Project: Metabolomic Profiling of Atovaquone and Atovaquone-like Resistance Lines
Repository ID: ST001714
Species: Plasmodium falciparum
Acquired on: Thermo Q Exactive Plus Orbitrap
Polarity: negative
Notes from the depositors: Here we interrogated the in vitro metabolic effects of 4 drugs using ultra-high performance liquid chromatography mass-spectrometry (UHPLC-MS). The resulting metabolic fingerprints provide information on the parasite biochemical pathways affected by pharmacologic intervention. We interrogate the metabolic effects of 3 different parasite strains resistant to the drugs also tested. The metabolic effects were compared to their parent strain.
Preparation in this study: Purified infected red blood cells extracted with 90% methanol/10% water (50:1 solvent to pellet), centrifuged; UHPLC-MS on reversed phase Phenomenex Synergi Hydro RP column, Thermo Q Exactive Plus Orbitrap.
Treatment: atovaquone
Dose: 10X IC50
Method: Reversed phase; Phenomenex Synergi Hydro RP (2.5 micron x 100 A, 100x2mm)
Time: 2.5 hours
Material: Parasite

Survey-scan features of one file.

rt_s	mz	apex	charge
583	144.030	1.8e5	1
594	148.007	1.3e5	-
595	204.124	1.6e5	-
598	145.051	2.4e5	1
599	269.103	6.2e5	1
599	305.080	4.1e5	1
599	205.029	3.1e5	1
600	315.109	1.1e5	1
612	213.017	2.8e5	1
615	373.308	3.4e5	1
615	267.096	2.6e5	1
615	282.169	1.6e5	-
618	133.051	1.2e5	-
619	405.032	1.7e5	1
620	313.081	4.5e5	1
620	275.203	1.1e5	-
622	340.211	9.4e4	-
623	372.171	3.9e5	1
623	274.203	3.1e5	-
623	429.370	1.8e5	-
623	306.229	1.6e5	-
624	426.164	1.4e5	1
624	310.169	3.9e5	-
624	378.188	2.4e5	-
624	170.082	1.5e5	-
624	451.352	1.1e5	-
626	298.164	1.2e5	-
628	276.199	4.6e5	1
629	485.135	1.4e5	-
634	255.010	9.2e4	-
637	352.065	1.2e5	-
638	369.022	5.3e5	1
638	384.033	3.3e5	1
638	710.099	2.4e5	1
638	445.008	9.6e4	-
638	732.081	8.9e4	1
639	695.088	2.0e5	1
639	445.017	1.1e5	-
639	348.038	1.1e5	-
641	259.130	3.7e5	1
643	189.008	2.5e5	-
644	171.066	1.2e5	-
646	305.023	2.6e5	-
646	200.166	2.5e5	1
646	151.061	2.1e5	-
646	256.996	1.4e5	-
646	216.160	1.1e5	-
646	263.013	9.0e4	-
648	262.130	9.9e4	-
649	199.059	3.6e5	1
650	219.087	2.0e5	-
650	209.059	8.9e4	-
651	352.159	1.6e5	-
652	177.077	1.8e5	-
652	213.038	2.3e5	1
652	265.169	1.3e5	1
652	131.035	1.2e5	-
652	173.130	1.0e5	-
653	289.214	4.4e5	-
654	423.153	3.5e5	1
654	310.169	2.4e5	-
654	348.087	1.9e5	1
654	127.077	1.6e5	-
654	131.071	1.4e5	-
654	145.051	3.4e5	1
654	127.040	2.6e5	-
654	204.124	1.8e5	-
654	159.939	1.1e5	-
654	401.183	1.0e5	1
655	114.093	3.4e5	1
656	160.936	4.7e5	-
656	117.929	1.6e5	-
656	306.229	1.1e5	1
656	131.944	9.5e4	-
656	229.012	1.9e5	-
656	376.119	1.3e5	-
656	166.975	1.0e5	-
656	132.924	9.0e4	-
657	199.001	3.9e5	1
657	141.056	3.1e5	-
657	136.077	1.7e5	-
657	429.370	1.5e5	1
657	237.092	5.7e5	1
657	635.124	3.6e5	1
657	158.527	2.3e5	2
657	345.276	2.1e5	-
657	226.145	1.9e5	1
657	657.106	1.4e5	1
657	415.035	1.1e5	-
657	159.023	9.3e4	-
657	155.463	9.0e4	-
658	210.150	5.5e5	1
658	341.318	3.4e5	1
658	343.041	2.3e5	1
658	230.022	2.2e5	-
658	801.251	2.0e5	1
658	285.255	1.8e5	1
658	431.251	1.6e5	1
658	579.104	1.3e5	-
658	341.026	1.0e5	-
658	584.233	9.8e4	1
658	196.134	9.7e4	-
659	195.033	4.9e5	1
659	206.119	3.8e5	1
659	505.167	2.6e5	1
659	513.210	2.5e5	1
659	359.292	1.4e5	1
659	342.229	1.0e5	-
659	275.054	9.6e4	-
659	245.043	9.3e4	-
659	344.245	1.1e5	1
660	415.026	2.4e5	1
661	332.147	4.3e5	1
661	201.026	2.9e5	1
661	581.153	1.1e5	1
661	243.049	9.3e4	-
662	236.971	3.8e5	1
662	257.028	2.2e5	-
662	275.009	2.1e5	1
662	221.004	1.7e5	-
662	374.993	4.2e5	1
662	296.991	2.0e5	-
662	300.010	1.2e5	-
663	220.996	2.6e5	-
663	185.007	1.0e5	-
665	192.959	1.2e5	-
665	277.086	9.8e4	-
666	504.045	2.4e5	1
666	693.120	2.1e5	1
666	347.054	1.7e5	-
666	454.174	1.4e5	1
666	527.338	1.3e5	1
666	428.059	4.7e5	1
668	344.281	9.5e4	1
669	373.308	5.8e5	-
670	276.199	4.4e5	1
670	275.203	1.1e5	-
671	381.010	2.6e5	-
671	284.991	2.5e5	-
671	378.188	1.4e5	-
671	374.311	1.2e5	-
671	316.979	1.1e5	-
671	129.056	5.3e5	1
673	330.167	1.3e5	-
674	122.025	5.7e5	1
674	204.028	9.0e4	-
676	159.066	2.3e5	1
676	394.123	1.9e5	1
677	141.056	2.0e5	-
677	116.035	1.4e5	-
677	218.103	2.2e5	1
681	361.046	3.5e5	1
681	279.099	1.3e5	1
682	213.075	9.1e4	-
682	324.216	9.3e4	-
684	321.232	1.1e5	-
685	263.007	1.9e5	-
685	209.059	1.9e5	-
685	355.069	1.9e5	-
685	231.019	1.4e5	-
685	116.973	9.9e4	-
687	262.130	1.7e5	-
687	261.134	1.3e5	-
688	409.041	9.4e4	-
688	267.046	9.0e4	-
689	327.038	4.6e5	-
689	333.055	9.7e4	-
690	213.075	1.2e5	-
692	265.032	1.2e5	-
692	216.161	2.2e5	-
696	510.218	2.1e5	1
699	173.082	4.1e5	-
699	189.077	1.4e5	-
699	213.075	1.3e5	-
700	359.158	1.9e5	1
705	204.124	2.5e5	-
705	279.083	2.2e5	-
705	180.067	1.1e5	-
705	194.095	5.5e5	1
705	141.056	4.4e5	-
705	230.176	2.8e5	1
705	232.119	2.6e5	-
705	246.135	2.5e5	1
705	151.061	1.8e5	-
705	265.169	9.5e4	-
706	213.075	1.3e5	-
707	251.051	5.3e5	-
707	186.114	2.1e5	1
707	228.197	1.2e5	-
707	184.115	1.0e5	-
707	119.035	9.2e4	-
707	219.143	5.7e5	-
707	273.066	4.5e5	1
707	183.028	4.3e5	1
707	138.020	3.9e5	1
707	154.087	3.5e5	-
707	229.192	2.6e5	1
707	155.033	2.4e5	-
707	330.061	2.2e5	1
707	196.092	2.1e5	-
707	174.114	1.5e5	-
707	217.108	1.5e5	-
707	260.150	1.4e5	1
707	235.119	1.4e5	-
707	352.159	1.2e5	-
707	234.135	1.2e5	-
707	274.166	1.0e5	-
708	389.168	2.9e5	1
710	243.171	1.2e5	-
710	228.160	1.0e5	-
711	356.104	3.2e5	1
711	213.075	1.2e5	-
711	211.059	1.1e5	-
712	247.174	1.6e5	-
713	286.239	9.8e4	1
713	131.035	6.1e5	-
713	131.071	2.9e5	-
713	150.056	1.3e5	-
713	174.077	8.9e4	-
715	354.129	2.6e5	1
715	187.061	1.4e5	-
716	213.075	1.1e5	-
716	114.092	4.5e5	-
716	161.046	1.3e5	-
716	283.055	1.2e5	-
717	152.072	4.3e5	1
718	228.088	1.0e5	-
718	262.166	8.9e4	-
719	200.166	5.1e5	-
719	229.046	1.2e5	-
719	269.039	1.1e5	-
719	204.121	1.3e5	1
720	279.021	2.7e5	-
720	304.079	1.6e5	-
720	224.127	1.3e5	-
720	153.016	1.1e5	-
720	185.082	1.1e5	-
720	355.007	9.9e4	-
720	152.019	8.9e4	-
721	133.014	5.7e5	-
721	147.030	3.0e5	-
721	157.025	2.8e5	-
721	161.046	2.6e5	-
721	285.070	2.4e5	1
721	395.043	1.9e5	-
721	157.051	1.7e5	-
721	232.995	1.2e5	-
721	333.026	1.1e5	-
721	154.012	1.1e5	-
721	301.035	1.0e5	-
721	243.023	1.0e5	-
721	116.007	9.3e4	-
721	132.014	9.1e4	-
722	175.082	9.9e4	-
722	451.132	2.6e5	1
722	175.065	1.9e5	-
722	318.094	1.8e5	1
722	221.039	1.3e5	-
722	522.169	1.0e5	-
723	201.032	2.4e5	-
723	273.013	2.0e5	-
723	159.030	1.1e5	-
724	134.034	4.3e5	1
724	175.061	3.9e5	-
724	725.149	2.9e5	-
724	132.015	1.7e5	-
724	116.007	1.5e5	-
724	159.013	1.5e5	-
724	901.192	1.1e5	-
724	175.019	4.7e5	-
724	175.006	2.0e5	-
724	275.961	1.7e5	-
724	175.068	1.5e5	-
724	132.020	1.1e5	-
724	351.012	1.0e5	-
724	175.365	1.0e5	-
725	133.027	2.0e5	-
725	132.015	1.7e5	-
725	527.123	4.6e5	1
725	174.707	1.8e5	-
725	703.167	1.2e5	1
725	175.253	1.1e5	-
725	272.967	1.0e5	-
726	133.014	6.6e5	-
726	127.466	4.1e5	-
728	879.210	9.5e4	1
728	175.052	4.3e5	-
728	174.995	2.4e5	-
728	175.056	2.4e5	-
728	275.961	1.4e5	-
728	132.041	1.1e5	-
729	175.006	3.1e5	-
729	132.046	1.0e5	-
729	175.066	3.9e5	-
729	175.076	2.2e5	-
729	741.113	2.0e5	1
729	565.070	1.8e5	1
729	116.929	1.8e5	-
729	132.049	9.4e4	-
730	175.012	6.2e5	1
730	275.961	1.5e5	-
730	747.131	1.1e5	-
730	174.988	1.4e5	-
731	175.059	5.5e5	1
731	571.087	2.4e5	-
731	132.045	1.3e5	-
731	117.019	9.6e4	-
732	121.030	3.4e5	-
732	175.008	1.6e5	-
732	151.061	1.5e5	-
732	161.082	1.4e5	-
732	437.116	1.1e5	-
732	449.048	1.1e5	-
733	261.073	6.0e5	-
733	147.030	5.5e5	1
733	197.018	5.0e5	-
733	285.070	2.3e5	-
733	389.027	2.0e5	-
733	417.199	2.5e5	-
733	141.056	1.8e5	-
733	154.012	1.6e5	-
733	301.065	1.4e5	-
733	243.023	1.3e5	-
733	243.062	1.2e5	-
734	175.014	3.6e5	-
734	116.929	2.9e5	-
734	130.944	2.7e5	-
734	115.921	2.6e5	-
734	360.141	2.6e5	-
734	395.043	1.8e5	1
734	157.051	1.2e5	-
734	333.026	1.2e5	-
734	153.015	9.2e4	-
735	151.061	1.7e5	-
735	380.071	1.6e5	-
736	232.995	1.5e5	-
736	355.007	8.9e4	-
736	159.103	3.7e5	-
736	279.021	3.3e5	1
736	264.049	2.5e5	1
736	117.019	2.0e5	-
736	173.046	1.8e5	-
736	123.033	1.6e5	-
736	444.210	1.5e5	1
736	423.101	1.5e5	-
737	114.092	2.9e5	-
737	194.095	2.7e5	1
737	151.061	2.1e5	-
737	309.058	2.1e5	-
737	445.083	1.3e5	-
737	229.047	5.6e5	1
737	269.039	3.7e5	1
737	373.307	3.0e5	1
737	117.056	1.9e5	-
737	358.126	1.6e5	1
737	272.223	1.6e5	1
737	229.192	1.4e5	-
737	303.229	1.2e5	-
738	155.002	2.2e5	-
738	233.047	2.0e5	-
738	230.176	1.9e5	-
739	159.011	4.6e5	1
739	203.018	1.0e5	-
739	327.038	9.7e4	-
740	133.029	1.4e5	-
740	158.014	1.3e5	-
741	133.000	2.1e5	-
741	181.013	2.0e5	-
742	331.040	2.6e5	1
742	243.049	2.0e5	-
742	152.072	1.9e5	-
742	132.997	1.9e5	-
742	274.025	2.1e5	-
742	133.025	1.5e5	-
742	216.021	1.1e5	-
743	117.008	1.0e5	-
743	154.996	1.7e5	-
743	245.947	1.7e5	-
744	267.036	2.3e5	1
744	230.982	3.8e5	1
744	236.999	3.4e5	1
744	259.043	1.1e5	-
744	201.002	1.0e5	-
745	440.252	1.5e5	1
745	504.210	9.3e4	1
746	598.212	1.7e5	1
747	151.061	1.7e5	-
747	245.114	3.4e5	1
747	129.020	1.4e5	-
747	500.251	1.4e5	1
747	227.104	1.4e5	-
748	167.033	1.6e5	-
750	217.108	1.4e5	-
750	282.208	1.2e5	1
752	204.124	2.0e5	-
752	151.061	1.9e5	-
752	261.055	1.5e5	-
752	173.130	1.0e5	-
752	289.213	2.8e5	1
752	357.276	2.0e5	-
